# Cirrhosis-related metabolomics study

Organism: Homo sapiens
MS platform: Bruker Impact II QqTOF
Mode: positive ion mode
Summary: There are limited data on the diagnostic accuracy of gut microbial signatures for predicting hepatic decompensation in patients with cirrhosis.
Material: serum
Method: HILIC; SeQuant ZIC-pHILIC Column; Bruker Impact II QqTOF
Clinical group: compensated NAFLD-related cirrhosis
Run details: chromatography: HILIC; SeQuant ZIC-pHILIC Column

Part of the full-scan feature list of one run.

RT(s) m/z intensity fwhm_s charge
481 84.081 2.4e3 9 -
481 328.141 1.9e3 19 1
481 373.137 7.4e2 9 -
484 465.236 1.4e3 20 -
484 148.059 1.2e3 27 -
484 454.225 1.0e3 13 -
486 76.039 9.3e2 12 -
489 132.101 2.2e3 13 -
489 204.086 1.7e3 16 -
489 613.422 1.2e3 13 -
492 176.138 2.1e3 13 -
492 140.067 1.8e3 16 -
492 165.074 1.4e3 13 -
492 106.050 5.9e2 13 -
495 179.043 1.0e3 8 -
495 186.074 1.0e3 10 -
495 155.044 1.4e3 11 -
495 202.116 5.0e2 16 -
497 659.378 5.6e2 14 -
500 258.110 5.0e2 10 -
500 294.156 3.9e2 8 -
503 145.030 1.0e3 17 -
503 328.160 8.9e2 13 -
503 162.057 9.7e2 14 -
503 163.059 8.7e2 12 -
503 228.195 7.0e2 27 -
503 428.279 4.5e2 19 -
507 128.069 6.4e2 12 -
507 144.981 5.5e2 12 -
507 103.051 7.3e2 6 -
509 394.198 1.4e3 16 -
509 809.592 4.6e2 16 -
509 132.064 8.3e2 15 -
512 105.030 1.9e3 26 -
512 498.347 1.3e3 64 -
512 267.108 8.6e2 16 -
512 294.155 7.5e2 12 -
515 295.130 2.1e3 12 -
515 290.088 8.3e2 28 -
516 284.135 1.7e3 18 -
518 808.588 6.2e2 16 -
520 158.116 1.2e3 17 -
520 114.128 1.2e3 19 -
521 102.092 1.4e3 10 -
521 160.132 1.2e3 28 -
521 135.064 1.0e3 5 -
521 152.054 5.1e2 8 -
522 153.074 2.4e3 11 -
522 99.045 8.9e2 5 -
522 117.054 6.5e2 7 -
525 651.299 1.5e3 15 1
525 808.578 1.0e3 18 -
528 204.085 7.1e2 12 -
528 526.381 4.6e2 45 -
528 765.343 6.5e2 9 -
531 168.067 2.5e3 22 -
534 315.233 6.1e2 39 -
534 280.139 5.2e2 15 -
537 148.074 1.1e3 15 -
540 146.116 9.5e2 24 -
546 789.840 4.4e2 18 -
552 221.091 1.4e3 18 -
552 782.329 4.3e2 18 -
555 838.858 2.0e3 24 1
558 830.380 2.3e3 12 2
558 764.336 1.9e3 15 -
558 279.100 1.5e3 12 -
558 759.830 1.4e3 12 -
558 689.563 9.1e2 36 -
558 811.668 7.3e2 30 -
561 580.262 2.0e3 15 -
561 685.806 1.7e3 12 -
561 693.816 1.3e3 12 -
561 215.139 1.3e3 18 -
561 756.555 9.2e2 18 -
561 732.603 7.9e2 27 -
561 768.592 7.8e2 30 -
561 628.268 7.4e2 21 -
561 834.603 5.9e2 30 -
564 94.066 2.3e3 12 -
564 701.560 2.2e3 42 1
564 808.585 2.2e3 39 1
564 225.092 2.1e3 12 -
564 806.570 2.0e3 36 1
564 619.752 1.9e3 27 2
564 144.064 1.8e3 12 -
564 675.546 1.8e3 45 1
564 133.060 1.2e3 12 -
564 729.591 1.1e3 27 1
564 734.574 9.0e2 21 -
564 732.552 8.9e2 36 -
564 686.306 6.4e2 12 -
564 780.556 5.9e2 36 -
567 245.075 2.0e3 15 -
567 400.342 1.6e3 12 -
567 424.344 1.5e3 27 1
567 294.156 1.2e3 12 -
567 731.610 1.2e3 36 -
567 510.359 5.4e2 36 -
570 146.079 1.4e3 15 -
573 241.155 2.2e3 18 -
573 102.092 1.8e3 15 -
573 370.405 1.1e3 15 -
573 663.268 5.8e2 15 -
576 99.044 7.9e2 24 -
579 111.055 6.9e2 36 -
582 136.047 2.2e3 12 -
582 168.110 1.1e3 12 -
582 217.128 9.8e2 12 -
585 300.279 1.1e3 30 -
585 159.049 8.7e2 31 -
591 97.029 2.5e3 15 -
591 146.091 1.7e3 9 -
591 169.084 1.3e3 12 -
591 109.029 1.2e3 15 -
591 187.095 1.2e3 12 -
591 175.069 7.7e2 12 -
591 117.054 5.5e2 15 -
594 169.142 5.0e2 21 -
597 229.119 2.4e3 25 -
597 141.039 1.4e3 18 -
597 123.055 7.0e2 34 -
600 157.168 7.0e2 23 -
600 130.085 6.3e2 20 -
603 168.075 2.6e3 11 -
603 190.118 2.0e3 8 -
606 131.117 1.1e3 16 -
606 213.113 9.2e2 34 -
608 151.047 1.5e3 7 -
616 147.022 1.2e3 17 -
616 225.054 7.6e2 9 -
619 740.566 2.5e3 17 -
619 741.567 2.2e3 17 1
619 738.569 2.2e3 18 -
619 554.058 2.1e3 18 -
619 553.061 2.1e3 17 -
619 707.077 2.0e3 21 -
619 821.066 1.9e3 14 -
619 820.072 1.9e3 17 -
619 611.055 1.7e3 21 -
619 822.069 1.6e3 17 1
619 819.072 1.6e3 18 -
619 874.072 1.6e3 15 1
619 551.062 1.5e3 17 -
619 818.073 1.5e3 14 -
619 340.049 1.4e3 18 -
619 503.054 1.4e3 21 -
619 666.056 1.4e3 18 -
619 765.071 1.4e3 15 -
619 550.063 1.4e3 17 -
619 737.572 1.4e3 17 -
619 910.071 1.3e3 14 -
619 556.055 1.3e3 18 -
619 908.742 1.3e3 12 -
619 873.075 1.3e3 17 -
619 908.076 1.3e3 12 -
619 872.077 1.3e3 14 -
619 181.036 1.2e3 15 -
619 607.559 1.1e3 14 -
619 495.063 1.1e3 14 -
619 789.574 1.1e3 17 -
619 606.563 9.3e2 17 -
619 602.069 9.2e2 12 -
619 601.072 8.8e2 15 -
619 391.055 8.0e2 14 -
619 795.064 7.5e2 14 -
619 336.054 7.3e2 18 -
619 794.073 6.4e2 18 -
622 444.059 2.3e3 17 -
622 219.097 2.1e3 9 -
622 338.052 1.9e3 18 -
622 768.069 1.5e3 17 1
622 445.056 1.4e3 17 -
622 555.058 1.3e3 14 -
622 148.002 1.3e3 23 -
622 489.225 1.2e3 29 -
622 731.405 1.1e3 14 -
622 71.037 1.1e3 14 -
622 767.066 1.0e3 14 -
622 579.563 1.0e3 14 -
622 721.057 1.0e3 17 -
622 730.072 7.2e2 14 -
622 578.563 6.6e2 14 -
622 127.037 5.4e2 17 -
622 763.072 4.0e2 12 -
622 723.050 3.8e2 12 -
625 108.012 1.5e3 8 -
625 577.568 6.8e2 14 -
628 164.089 6.7e2 8 -
631 130.096 2.3e3 14 -
631 70.065 2.3e3 14 -
631 175.070 2.0e3 17 -
631 114.055 1.7e3 14 -
631 74.024 1.5e3 9 -
631 106.087 1.0e3 17 -
631 141.065 7.9e2 12 -
634 158.090 1.7e3 12 -
634 190.069 1.6e3 9 -
634 131.032 1.2e3 12 -
634 786.600 7.0e2 15 -
637 276.144 2.3e3 20 -
637 144.064 2.2e3 15 -
637 733.332 1.6e3 15 2
637 295.158 1.1e3 15 -
637 315.232 1.0e3 12 -
637 292.103 9.9e2 15 -
637 758.573 9.2e2 12 -
639 312.113 1.3e3 18 -
639 199.068 1.3e3 12 -
639 311.202 9.7e2 38 -
639 266.123 9.2e2 18 -
639 248.113 8.4e2 15 -
642 117.113 2.4e3 23 -
642 278.124 1.3e3 16 -
642 367.149 1.0e3 15 -
642 338.194 6.0e2 21 -
645 205.080 2.4e3 14 -
645 291.119 1.3e3 26 -
648 503.180 7.4e2 9 -
650 157.168 4.5e2 18 -
651 275.135 7.0e2 12 -
653 235.092 8.1e2 5 -
653 227.062 7.9e2 6 -
653 187.069 1.7e3 16 -
654 191.065 8.1e2 8 -
655 176.065 1.9e3 6 -
656 169.056 1.5e3 8 -
656 302.123 6.8e2 12 -
658 331.112 1.4e3 12 -
660 274.089 6.6e2 14 -
660 201.097 4.9e2 9 -
660 203.075 1.1e3 22 -
660 142.035 5.4e2 6 -
660 219.070 4.1e2 5 -
661 119.089 5.4e2 12 -
662 344.135 9.7e2 12 -
662 201.060 6.8e2 22 -
662 221.083 6.7e2 3 -
662 278.126 3.8e2 10 -
663 159.048 1.1e3 23 -
663 125.070 5.3e2 19 -
664 158.994 9.9e2 28 -
664 288.074 9.0e2 9 -
664 311.204 4.9e2 7 -
666 270.064 6.8e2 8 -
666 367.151 6.7e2 21 -
667 157.015 1.5e3 27 -
667 132.100 6.8e2 9 -
668 133.059 2.0e3 10 -
668 217.037 9.2e2 37 -
668 177.005 8.4e2 22 -
670 288.077 1.2e3 13 -
670 175.026 1.0e3 23 -
670 291.121 6.4e2 6 -
671 966.331 1.2e3 6 -
671 472.685 2.4e3 11 2
671 944.355 1.9e3 9 1
671 961.381 9.9e2 7 1
671 966.340 7.5e2 13 1
672 76.040 6.4e2 8 -
673 282.118 7.3e2 18 -
677 328.141 5.1e2 3 -
677 119.088 4.3e2 4 -
677 247.211 3.7e2 6 -
678 114.066 2.3e3 38 -
678 212.093 5.4e2 16 -
678 282.117 6.2e2 3 -
680 116.985 7.2e2 26 -
680 315.232 5.2e2 6 -
680 252.107 4.5e2 7 -
681 331.108 6.2e2 5 -
681 282.119 5.4e2 6 -
681 128.070 4.9e2 6 -
683 132.101 5.6e2 22 -
683 143.053 4.6e2 7 -
683 120.065 7.7e2 15 -
686 733.330 6.7e2 28 -
687 472.686 6.3e2 14 -
687 180.084 3.5e2 5 -
687 134.044 8.0e2 12 -
691 733.831 5.3e2 8 -
693 328.141 5.1e2 9 -
694 201.982 5.1e2 6 -
694 149.054 4.6e2 5 -
694 212.093 3.5e2 7 -
696 116.985 5.0e2 13 -
697 370.076 3.5e2 2 -
697 268.102 5.6e2 3 -
697 81.031 4.8e2 9 -
700 204.122 5.0e2 7 -
701 304.163 6.7e2 8 -
705 309.128 8.3e2 7 -
707 315.232 5.5e2 8 -
708 733.831 3.8e2 6 -
709 175.027 5.7e2 5 -
716 81.031 4.1e2 6 -
719 132.100 4.8e2 17 -
719 125.070 6.8e2 35 -
724 151.982 7.5e2 12 -
725 263.013 1.9e3 13 -
727 733.332 6.3e2 22 -
729 311.201 4.8e2 12 -
730 141.038 6.7e2 8 -
730 116.070 4.6e2 7 -
730 247.206 3.7e2 7 -
734 298.054 1.8e3 8 -
735 298.052 2.5e3 12 -
735 320.036 8.7e2 13 -
736 108.056 1.1e3 38 -
739 148.058 4.4e2 8 -
740 116.070 5.7e2 6 -
741 311.147 9.1e2 23 -
743 311.144 7.6e2 7 -
748 171.093 1.1e3 40 -
748 733.335 5.6e2 7 -
751 175.026 6.1e2 21 -
751 200.041 5.5e2 4 -
752 159.048 5.7e2 7 -
752 333.129 5.7e2 13 -
753 83.022 1.4e3 10 -
755 733.327 4.3e2 3 2
756 124.086 7.5e2 6 -
756 200.038 6.6e2 6 -
756 212.094 5.3e2 6 -
756 81.031 3.9e2 5 -
760 733.329 5.5e2 13 -
760 175.026 5.8e2 9 -
763 314.224 1.1e3 14 -
766 311.199 2.0e3 14 1
766 593.003 2.0e3 10 1
766 478.012 1.5e3 10 -
766 230.994 1.3e3 10 -
766 116.001 1.0e3 12 -
766 121.070 8.8e2 18 -
769 248.022 2.4e3 10 -
769 137.982 1.5e3 14 -
769 707.998 1.5e3 10 -
769 135.022 1.2e3 9 -
769 313.217 1.1e3 11 -
769 937.982 1.1e3 9 -
772 827.943 5.3e2 9 -
772 212.095 7.1e2 17 -
772 295.170 1.0e3 14 -
774 120.956 5.9e2 3 -
776 125.070 8.2e2 45 -
777 309.130 1.7e3 7 -
777 130.049 1.2e3 6 -
777 116.070 6.1e2 10 -
777 280.138 5.4e2 3 -
777 147.075 1.9e3 6 -
777 148.058 5.2e2 8 -
779 102.128 5.6e2 13 -
779 111.074 3.9e2 5 -
780 124.086 5.7e2 6 -
782 733.335 5.7e2 11 2
784 311.146 6.3e2 7 -
784 171.094 8.8e2 26 -
786 116.070 4.2e2 7 -
788 111.074 4.8e2 8 -
788 132.102 4.2e2 6 -
790 311.147 6.2e2 12 -
792 733.335 7.3e2 11 -
794 157.015 7.6e2 36 -
794 333.127 5.5e2 12 -
794 311.201 7.0e2 19 -
796 141.038 5.5e2 3 -
797 159.048 4.4e2 8 -
798 102.128 7.5e2 8 -
802 116.985 4.7e2 4 -
805 357.248 4.6e2 7 -
805 247.211 4.5e2 5 -
808 241.030 5.5e2 17 -
810 200.039 9.5e2 28 -
810 179.127 6.4e2 14 -
810 81.031 6.1e2 26 -
810 171.093 5.1e2 6 -
811 162.110 5.5e2 27 -
818 119.088 3.9e2 4 -
819 264.217 5.8e2 7 -
821 733.337 5.0e2 3 -
823 159.047 5.2e2 6 -
826 333.129 4.9e2 7 -
827 119.089 4.5e2 9 -
829 132.102 4.2e2 5 -
832 733.328 6.5e2 3 -
834 311.201 7.0e2 24 -
835 175.026 5.5e2 3 -
838 119.088 5.4e2 8 -
839 158.994 4.1e2 6 -
841 157.015 8.7e2 35 -
841 311.201 6.1e2 3 -
843 264.216 5.2e2 11 -
844 81.031 5.7e2 8 -
844 228.195 5.5e2 6 -
847 733.333 8.6e2 9 -
848 175.026 6.9e2 3 -
848 157.016 6.6e2 8 -
848 315.232 6.1e2 6 -
852 157.015 8.4e2 51 -
852 119.089 7.6e2 8 -
